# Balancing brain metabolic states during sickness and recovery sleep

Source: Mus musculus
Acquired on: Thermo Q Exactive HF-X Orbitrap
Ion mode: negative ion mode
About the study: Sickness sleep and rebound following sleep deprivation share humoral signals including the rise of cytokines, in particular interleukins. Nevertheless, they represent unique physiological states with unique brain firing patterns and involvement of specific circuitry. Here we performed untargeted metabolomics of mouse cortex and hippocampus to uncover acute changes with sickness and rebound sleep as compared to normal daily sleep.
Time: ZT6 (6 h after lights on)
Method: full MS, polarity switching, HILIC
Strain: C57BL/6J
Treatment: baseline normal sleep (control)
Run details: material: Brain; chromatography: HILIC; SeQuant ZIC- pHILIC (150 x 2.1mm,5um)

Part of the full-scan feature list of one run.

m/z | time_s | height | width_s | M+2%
286.8965 | 679 | 2.1e5 | 7 | -
724.8175 | 679 | 1.7e5 | 17 | -
174.9177 | 680 | 2.1e5 | 8 | -
174.9807 | 680 | 1.7e5 | 10 | -
191.0195 | 681 | 2.1e6 | 3 | -
268.9385 | 681 | 1.7e5 | 13 | -
159.0659 | 682 | 1.6e5 | 21 | -
86.0247 | 682 | 1.4e5 | 22 | -
125.0242 | 682 | 1.3e5 | 26 | -
352.8996 | 683 | 8.9e5 | 55 | -
156.9533 | 683 | 2.4e5 | 13 | -
350.9578 | 683 | 1.6e5 | 32 | -
350.8987 | 683 | 1.5e5 | 8 | -
175.0784 | 683 | 1.3e5 | 11 | -
176.9356 | 684 | 2.3e6 | 29 | -
528.8639 | 684 | 4.8e5 | 48 | -
284.2674 | 684 | 2.4e5 | 21 | -
174.9304 | 684 | 1.8e5 | 16 | -
366.9835 | 685 | 2.2e5 | 8 | -
157.5199 | 685 | 1.4e5 | 24 | -
156.9498 | 686 | 9.4e5 | 26 | -
350.9083 | 686 | 7.9e5 | 48 | -
724.8323 | 686 | 1.4e5 | 17 | -
272.9202 | 686 | 1.3e5 | 19 | -
111.0086 | 687 | 4.7e5 | 13 | -
174.9852 | 687 | 2.4e5 | 16 | -
143.1075 | 689 | 2.8e6 | 9 | -
96.9695 | 689 | 1.9e6 | 6 | -
174.9983 | 689 | 4.8e5 | 27 | -
350.9036 | 689 | 3.6e5 | 8 | -
256.2362 | 689 | 1.9e5 | 41 | -
93.0344 | 690 | 3.8e6 | 9 | -
199.1702 | 690 | 8.8e5 | 146 | -
116.9642 | 690 | 2.8e5 | 6 | -
570.8009 | 690 | 2.1e5 | 38 | -
331.9258 | 690 | 1.6e5 | 10 | -
174.9906 | 690 | 1.4e5 | 15 | -
890.7876 | 691 | 4.1e5 | 12 | -
317.8600 | 691 | 1.8e5 | 10 | -
105.0192 | 691 | 1.6e5 | 30 | -
174.9761 | 692 | 2.7e6 | 8 | -
129.0919 | 692 | 2.5e6 | 17 | -
305.8752 | 692 | 8.2e5 | 9 | -
218.8935 | 692 | 1.6e5 | 7 | -
612.7582 | 693 | 4.3e5 | 9 | 31
217.8931 | 693 | 4.1e5 | 8 | -
94.9978 | 693 | 1.3e5 | 11 | -
174.9388 | 694 | 2.2e6 | 7 | -
96.9695 | 694 | 2.1e6 | 17 | -
234.9357 | 694 | 8.3e5 | 108 | -
394.8368 | 694 | 5.1e5 | 46 | -
174.9154 | 694 | 3.8e5 | 8 | -
306.8756 | 694 | 2.8e5 | 9 | -
307.8760 | 694 | 2.5e5 | 11 | -
200.9530 | 694 | 2.5e5 | 57 | -
448.8971 | 694 | 2.3e5 | 40 | -
154.9656 | 694 | 1.3e5 | 11 | -
93.0344 | 695 | 3.8e6 | 4 | -
254.9229 | 695 | 5.4e5 | 34 | -
326.8453 | 695 | 2.1e5 | 9 | -
169.0982 | 695 | 1.9e5 | 20 | -
219.8942 | 695 | 1.8e5 | 6 | -
134.0471 | 695 | 1.4e5 | 8 | -
121.0293 | 696 | 3.8e6 | 13 | -
138.0195 | 696 | 3.8e6 | 12 | -
314.8994 | 696 | 3.2e6 | 10 | -
103.9988 | 696 | 2.9e5 | 83 | -
143.0348 | 696 | 1.6e5 | 57 | -
73.0294 | 698 | 2.1e6 | 98 | -
490.8635 | 698 | 2.6e5 | 12 | -
257.8872 | 698 | 1.5e5 | 36 | -
174.9526 | 699 | 3.2e6 | 24 | -
163.0613 | 699 | 2.2e5 | 15 | -
350.8675 | 700 | 4.6e5 | 10 | -
110.0246 | 700 | 1.3e5 | 25 | -
129.0920 | 701 | 2.3e6 | 9 | -
728.7971 | 701 | 1.5e5 | 21 | -
156.9570 | 702 | 2.0e5 | 35 | -
177.0917 | 702 | 1.8e5 | 17 | -
265.9122 | 702 | 1.7e5 | 29 | -
93.0345 | 703 | 3.6e6 | 7 | -
156.9422 | 703 | 7.9e5 | 21 | -
350.9323 | 703 | 5.1e5 | 37 | -
526.8612 | 703 | 1.5e5 | 16 | -
154.0872 | 703 | 1.4e5 | 20 | -
350.9738 | 704 | 4.0e5 | 11 | -
174.9746 | 705 | 2.4e6 | 9 | -
156.9617 | 705 | 7.2e5 | 11 | -
106.9646 | 705 | 3.8e5 | 34 | -
219.1752 | 706 | 3.1e6 | 99 | -
135.9449 | 706 | 4.9e5 | 62 | -
137.9404 | 706 | 2.0e5 | 96 | -
201.4124 | 706 | 1.9e5 | 19 | -
430.8867 | 706 | 1.9e5 | 24 | -
138.9321 | 706 | 1.5e5 | 11 | -
143.1076 | 708 | 3.2e6 | 15 | -
176.9357 | 708 | 2.0e6 | 50 | -
332.9099 | 708 | 1.5e6 | 82 | -
608.8303 | 708 | 2.9e5 | 21 | -
508.8738 | 708 | 1.9e5 | 44 | -
96.9695 | 709 | 1.9e6 | 11 | -
432.8659 | 709 | 1.5e6 | 20 | -
454.8356 | 709 | 2.2e5 | 11 | -
174.9380 | 710 | 2.4e6 | 11 | -
174.9611 | 710 | 2.2e6 | 15 | -
156.9301 | 710 | 7.5e5 | 7 | -
296.8820 | 710 | 4.6e5 | 21 | -
278.8715 | 710 | 2.5e5 | 16 | -
264.9180 | 710 | 1.3e5 | 34 | -
156.9497 | 711 | 6.4e5 | 20 | -
354.8791 | 711 | 3.3e5 | 47 | -
147.9374 | 711 | 2.8e5 | 17 | -
194.4100 | 711 | 1.9e5 | 22 | -
138.0195 | 712 | 3.8e6 | 11 | -
143.1076 | 712 | 3.0e6 | 6 | -
73.0294 | 712 | 2.2e6 | 18 | -
84.0090 | 712 | 2.1e6 | 124 | -
71.0138 | 712 | 2.6e5 | 20 | -
174.9787 | 712 | 2.1e5 | 26 | -
450.8459 | 712 | 1.3e5 | 13 | -
887.3264 | 712 | 1.3e5 | 18 | -
129.0920 | 713 | 2.5e6 | 18 | -
174.9622 | 713 | 1.0e6 | 9 | -
156.9516 | 713 | 2.9e5 | 18 | -
350.9368 | 713 | 2.3e5 | 12 | -
533.8742 | 713 | 1.5e5 | 27 | -
174.9389 | 714 | 1.8e6 | 7 | -
156.9310 | 714 | 5.9e5 | 7 | -
165.9513 | 714 | 2.8e5 | 12 | -
97.0294 | 714 | 1.3e5 | 30 | -
80.9651 | 715 | 2.2e5 | 43 | -
87.0450 | 717 | 3.4e6 | 15 | -
174.9752 | 717 | 2.4e6 | 11 | -
156.9618 | 717 | 7.3e5 | 12 | -
350.9734 | 717 | 4.0e5 | 15 | -
174.9984 | 717 | 3.7e5 | 27 | -
170.9969 | 717 | 2.7e5 | 51 | -
281.9338 | 717 | 2.4e5 | 11 | -
143.1076 | 718 | 3.3e6 | 6 | -
162.8934 | 718 | 1.8e5 | 12 | -
530.8431 | 718 | 1.3e5 | 15 | -
334.8893 | 719 | 6.9e5 | 36 | -
72.0090 | 719 | 1.3e5 | 12 | -
219.1753 | 720 | 3.1e6 | 10 | -
174.9609 | 720 | 2.4e6 | 28 | -
174.9372 | 720 | 2.1e6 | 8 | -
156.9496 | 720 | 6.7e5 | 40 | -
350.9332 | 720 | 6.1e5 | 108 | -
106.0409 | 720 | 3.4e5 | 8 | -
86.0247 | 720 | 1.8e5 | 19 | -
96.9600 | 721 | 7.8e5 | 34 | -
350.8673 | 721 | 4.0e5 | 18 | -
174.2845 | 721 | 3.0e5 | 27 | -
176.9605 | 722 | 3.5e6 | 19 | -
284.2674 | 723 | 2.1e5 | 52 | -
526.8611 | 726 | 1.4e5 | 7 | -
129.0919 | 727 | 2.7e6 | 17 | -
174.9387 | 728 | 1.6e6 | 10 | -
89.0243 | 728 | 1.4e6 | 68 | -
336.8450 | 728 | 1.6e5 | 29 | -
450.8750 | 728 | 1.6e5 | 20 | -
80.9646 | 728 | 1.4e5 | 6 | -
256.9067 | 729 | 1.8e5 | 19 | -
174.9360 | 730 | 6.5e5 | 3 | -
174.9988 | 730 | 3.0e5 | 19 | -
236.9122 | 731 | 1.4e6 | 9 | -
84.0090 | 731 | 1.4e6 | 7 | -
327.8394 | 731 | 4.0e5 | 17 | -
350.9731 | 731 | 3.7e5 | 62 | -
174.9157 | 731 | 2.2e5 | 10 | -
177.9256 | 731 | 2.0e5 | 36 | -
80.9648 | 731 | 1.8e5 | 9 | -
219.1752 | 732 | 3.2e6 | 13 | -
171.1390 | 732 | 1.6e6 | 231 | -
174.9750 | 733 | 1.9e6 | 30 | -
156.9616 | 733 | 6.1e5 | 35 | -
710.8348 | 735 | 2.3e5 | 35 | -
201.4124 | 735 | 1.5e5 | 10 | -
178.8841 | 735 | 1.5e5 | 13 | -
526.9074 | 735 | 1.4e5 | 10 | -
350.9402 | 735 | 1.4e5 | 27 | -
143.1076 | 738 | 3.3e6 | 19 | -
134.0471 | 738 | 1.3e5 | 43 | -
73.0294 | 739 | 2.0e6 | 15 | -
174.9368 | 739 | 1.6e6 | 12 | -
174.9693 | 739 | 3.7e5 | 12 | -
272.8873 | 739 | 2.9e5 | 27 | -
256.8712 | 739 | 2.8e5 | 29 | -
116.9284 | 739 | 2.6e5 | 20 | -
336.8685 | 740 | 2.9e6 | 18 | -
512.8323 | 740 | 9.4e5 | 18 | -
350.9079 | 740 | 5.9e5 | 36 | -
275.8817 | 740 | 5.5e5 | 20 | -
80.9651 | 740 | 2.1e5 | 9 | -
174.9523 | 741 | 2.1e6 | 12 | -
178.9151 | 741 | 7.0e5 | 15 | -
358.8377 | 741 | 5.1e5 | 16 | -
196.8947 | 741 | 1.9e5 | 16 | -
174.9696 | 742 | 3.9e5 | 25 | -
165.0407 | 742 | 3.8e5 | 84 | -
196.3893 | 742 | 2.3e5 | 10 | -
227.0712 | 742 | 1.3e5 | 24 | -
266.8973 | 743 | 2.2e5 | 13 | -
276.8801 | 743 | 1.9e5 | 50 | -
967.2977 | 745 | 1.5e5 | 27 | -
219.1753 | 746 | 3.0e6 | 9 | -
801.8221 | 746 | 3.8e5 | 104 | -
84.0090 | 747 | 1.9e6 | 17 | -
96.9695 | 747 | 1.7e6 | 8 | -
802.8047 | 747 | 3.5e5 | 76 | -
813.7957 | 747 | 2.1e5 | 28 | -
138.0195 | 748 | 3.7e6 | 4 | -
80.9650 | 749 | 2.0e5 | 15 | -
724.8170 | 749 | 1.5e5 | 71 | -
219.1752 | 750 | 3.1e6 | 12 | -
902.7582 | 750 | 3.9e5 | 116 | -
87.0450 | 751 | 3.5e6 | 30 | -
174.9374 | 751 | 1.7e6 | 31 | -
174.9985 | 751 | 2.9e5 | 6 | -
129.0919 | 752 | 2.6e6 | 20 | -
174.9772 | 752 | 4.3e5 | 8 | -
154.0872 | 752 | 1.4e5 | 16 | -
87.0451 | 754 | 3.3e6 | 8 | -
156.9296 | 754 | 5.5e5 | 40 | -
73.0294 | 755 | 2.0e6 | 8 | -
179.9138 | 755 | 1.7e5 | 21 | -
89.0243 | 756 | 9.6e5 | 6 | -
105.0555 | 756 | 5.0e5 | 76 | -
174.9469 | 756 | 3.8e5 | 10 | -
156.9570 | 756 | 1.3e5 | 24 | -
887.3261 | 756 | 1.3e5 | 7 | -
96.9695 | 757 | 1.6e6 | 10 | -
350.8656 | 757 | 3.3e5 | 42 | -
174.9147 | 757 | 2.7e5 | 10 | -
350.9777 | 757 | 1.3e5 | 19 | -
350.9371 | 758 | 2.0e5 | 61 | -
73.0294 | 759 | 2.0e6 | 6 | -
129.0920 | 760 | 2.5e6 | 11 | -
88.0484 | 760 | 2.0e5 | 70 | -
526.8611 | 761 | 1.5e5 | 12 | -
174.9790 | 761 | 1.4e5 | 19 | -
143.1076 | 763 | 3.4e6 | 13 | -
219.1753 | 763 | 3.1e6 | 6 | -
156.9420 | 763 | 5.6e5 | 6 | -
156.9424 | 764 | 5.8e5 | 31 | -
80.9650 | 765 | 2.1e5 | 9 | -
342.3161 | 765 | 1.5e5 | 10 | -
176.9606 | 766 | 2.8e6 | 10 | -
165.0191 | 766 | 4.4e5 | 74 | -
155.0713 | 766 | 1.3e5 | 27 | -
96.9695 | 767 | 1.5e6 | 9 | -
891.7873 | 767 | 1.4e5 | 9 | -
218.8984 | 768 | 4.2e5 | 13 | -
86.9759 | 768 | 1.5e5 | 9 | -
219.1753 | 769 | 3.1e6 | 6 | -
84.0090 | 769 | 1.9e6 | 27 | -
237.9076 | 769 | 8.1e5 | 10 | -
156.9494 | 769 | 4.0e5 | 11 | -
889.8040 | 769 | 3.6e5 | 101 | -
416.8347 | 769 | 2.7e5 | 17 | -
96.9695 | 770 | 1.8e6 | 8 | -
138.9354 | 770 | 2.9e5 | 64 | -
713.8400 | 770 | 2.6e5 | 57 | -
900.7962 | 770 | 1.7e5 | 10 | -
725.8130 | 770 | 1.7e5 | 28 | -
86.9810 | 770 | 1.4e5 | 10 | -
350.9081 | 772 | 5.3e5 | 28 | -
94.0297 | 772 | 1.5e5 | 159 | -
143.1076 | 773 | 3.2e6 | 12 | -
726.7946 | 773 | 2.7e6 | 132 | -
129.0920 | 773 | 2.7e6 | 16 | -
174.9752 | 773 | 1.6e6 | 21 | -
73.0294 | 774 | 2.0e6 | 10 | -
174.9381 | 775 | 1.4e6 | 13 | -
89.0243 | 775 | 1.0e6 | 30 | -
80.9651 | 775 | 2.6e5 | 15 | -
174.9985 | 775 | 2.5e5 | 35 | -
87.0450 | 776 | 3.2e6 | 7 | -
93.0012 | 776 | 8.8e5 | 103 | -
626.8398 | 776 | 2.7e5 | 26 | -
174.9696 | 777 | 3.4e5 | 24 | -
174.9152 | 777 | 2.3e5 | 13 | -
357.9098 | 777 | 2.1e5 | 57 | -
176.9606 | 778 | 2.6e6 | 16 | -
96.9695 | 778 | 1.6e6 | 4 | -
112.9371 | 778 | 9.0e5 | 15 | -
288.9011 | 778 | 3.8e5 | 12 | -
219.1753 | 782 | 3.1e6 | 4 | -
174.9735 | 782 | 6.5e5 | 8 | -
174.9717 | 782 | 2.4e5 | 10 | -
93.0345 | 784 | 3.8e6 | 11 | -
174.9528 | 784 | 1.7e6 | 15 | -
174.9377 | 784 | 1.5e6 | 16 | -
317.8738 | 784 | 1.4e6 | 10 | -
156.9429 | 784 | 5.5e5 | 16 | -
156.9302 | 784 | 5.0e5 | 21 | -
350.8676 | 784 | 3.1e5 | 21 | -
174.2846 | 784 | 2.3e5 | 11 | -
158.4332 | 784 | 2.2e5 | 11 | -
175.6324 | 784 | 2.1e5 | 12 | -
728.7974 | 784 | 1.4e5 | 13 | -
143.1076 | 785 | 3.3e6 | 6 | -
106.0409 | 785 | 2.6e5 | 6 | -
156.9495 | 786 | 4.7e5 | 29 | -
196.9759 | 786 | 2.3e5 | 9 | -
534.8703 | 787 | 4.2e5 | 134 | -
493.8381 | 787 | 1.3e5 | 11 | -
143.1076 | 788 | 3.4e6 | 8 | -
87.0450 | 788 | 3.3e6 | 13 | -
166.9935 | 788 | 1.1e6 | 27 | -
156.9611 | 788 | 4.1e5 | 7 | -
901.7769 | 788 | 1.8e5 | 30 | -
93.0012 | 790 | 7.4e5 | 6 | -
350.9092 | 791 | 5.4e5 | 30 | -
714.8219 | 791 | 2.3e5 | 21 | -
138.0195 | 792 | 3.6e6 | 9 | -
174.9435 | 792 | 3.6e5 | 20 | -
350.9735 | 792 | 3.3e5 | 15 | -
174.9751 | 793 | 1.5e6 | 4 | -
80.9650 | 793 | 2.0e5 | 15 | -
86.9811 | 793 | 1.3e5 | 29 | -
89.0243 | 794 | 9.9e5 | 24 | -
87.0450 | 795 | 3.3e6 | 7 | -
84.0090 | 795 | 1.8e6 | 4 | -
96.9695 | 795 | 1.7e6 | 15 | -
174.9608 | 795 | 1.3e6 | 12 | -
93.0012 | 795 | 9.4e5 | 43 | -
174.9987 | 795 | 2.2e5 | 31 | -
156.9519 | 795 | 1.8e5 | 28 | -
967.7967 | 795 | 1.4e5 | 15 | -
73.0294 | 796 | 2.0e6 | 24 | -
538.8574 | 796 | 1.7e5 | 22 | -
94.9902 | 797 | 3.6e6 | 4 | -
129.0919 | 797 | 2.7e6 | 9 | -
106.0409 | 797 | 2.3e5 | 8 | -
109.0406 | 797 | 1.4e5 | 10 | -
176.9606 | 798 | 2.5e6 | 10 | -
397.8399 | 798 | 3.9e5 | 9 | -
143.1076 | 800 | 3.2e6 | 11 | -
84.0090 | 800 | 1.7e6 | 6 | -
96.9695 | 800 | 1.5e6 | 6 | -
92.0215 | 800 | 3.5e5 | 35 | -
350.8673 | 800 | 2.9e5 | 15 | -
813.7955 | 800 | 2.1e5 | 24 | -
374.8660 | 803 | 9.5e5 | 118 | -
174.9152 | 803 | 2.4e5 | 39 | -
350.9366 | 803 | 2.2e5 | 33 | -
84.0090 | 804 | 1.7e6 | 7 | -
174.9747 | 804 | 1.5e6 | 8 | -
350.9103 | 805 | 4.8e5 | 29 | -
143.1076 | 806 | 3.7e6 | 11 | -
87.0450 | 806 | 3.2e6 | 11 | -
174.9522 | 806 | 1.5e6 | 17 | -
174.9752 | 806 | 1.3e6 | 3 | -
156.9422 | 806 | 4.8e5 | 24 | -
156.9620 | 806 | 4.6e5 | 8 | -
625.8567 | 806 | 1.4e5 | 21 | -
174.9692 | 807 | 3.0e5 | 22 | -
93.0188 | 807 | 2.5e5 | 78 | -
80.9651 | 810 | 2.1e5 | 18 | -
94.9904 | 811 | 3.5e6 | 6 | -
96.9695 | 811 | 1.6e6 | 16 | -
350.8674 | 811 | 3.0e5 | 13 | -
138.0195 | 812 | 3.8e6 | 8 | -
84.0090 | 812 | 1.7e6 | 28 | -
727.7962 | 812 | 2.8e5 | 104 | -
153.1123 | 813 | 2.6e5 | 9 | -
867.8908 | 813 | 1.4e5 | 12 | -
779.9087 | 814 | 1.9e5 | 8 | -
258.8815 | 814 | 1.4e5 | 12 | -
691.9272 | 814 | 1.3e5 | 11 | -
143.1076 | 816 | 3.5e6 | 15 | -
174.9746 | 816 | 1.3e6 | 8 | -
174.9434 | 816 | 2.7e5 | 27 | -
174.9520 | 818 | 1.6e6 | 20 | -
115.0399 | 819 | 1.0e6 | 269 | -
112.0515 | 819 | 2.8e5 | 115 | -
238.8598 | 819 | 2.2e5 | 8 | -
94.9902 | 820 | 3.8e6 | 17 | -
219.1753 | 820 | 3.1e6 | 18 | -
73.0294 | 820 | 2.0e6 | 24 | -
174.9753 | 820 | 1.3e6 | 7 | -
238.8836 | 820 | 6.1e5 | 12 | -
174.9986 | 820 | 2.1e5 | 35 | -
176.9606 | 821 | 2.0e6 | 6 | -
238.9216 | 821 | 6.0e5 | 7 | -
910.7812 | 821 | 1.7e5 | 10 | -
156.9624 | 822 | 3.3e5 | 7 | -
414.8555 | 823 | 1.4e6 | 11 | -
478.7905 | 823 | 9.4e5 | 7 | -
512.8323 | 823 | 4.6e5 | 15 | -
132.2698 | 823 | 3.2e5 | 11 | -
209.8931 | 823 | 2.7e5 | 9 | -
217.9088 | 823 | 1.5e5 | 8 | -
135.0814 | 823 | 1.4e5 | 25 | -
400.8284 | 823 | 1.4e5 | 10 | -
96.9695 | 824 | 1.5e6 | 9 | -
174.9528 | 824 | 1.3e6 | 17 | -
174.9761 | 824 | 1.0e6 | 7 | -
198.9084 | 824 | 9.7e5 | 9 | -
